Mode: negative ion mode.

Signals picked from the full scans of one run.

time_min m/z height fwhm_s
5.25 593.331 8.7e5 6
5.26 416.266 2.6e6 4
5.27 238.108 1.2e6 4
5.27 654.299 2.2e6 4
5.27 432.260 1.2e6 4
5.28 706.330 1.9e6 4
5.28 258.135 1.7e6 7
5.29 273.171 5.9e6 3
5.29 451.256 4.6e6 4
5.29 193.050 1.2e6 5
5.29 495.246 1.2e6 3
5.30 724.389 2.3e6 3
5.30 391.151 1.9e6 5
5.30 265.072 1.7e6 4
5.30 804.394 1.0e6 4
5.31 515.235 2.3e6 4
5.31 740.329 9.9e5 4
5.31 327.156 8.9e5 4
5.31 227.046 5.7e6 4
5.31 257.078 3.9e6 15
5.31 183.056 3.2e6 4
5.32 730.315 1.6e6 4
5.32 145.086 1.5e6 4
5.32 149.008 1.5e6 92
5.32 151.003 1.3e6 4
5.32 777.346 1.1e6 3
5.32 630.300 1.0e6 4
5.32 710.350 8.9e5 3
5.33 199.072 3.0e6 34
5.33 635.342 1.4e6 5
5.33 135.044 1.1e6 5
5.33 259.119 1.1e6 3
5.34 388.188 4.6e6 3
5.34 517.267 2.2e6 3
5.34 202.051 1.1e6 3
5.36 264.124 1.5e6 3
5.36 729.431 1.1e6 4
5.36 398.193 1.0e6 3
5.36 491.251 9.7e5 3
5.36 543.268 1.3e6 2
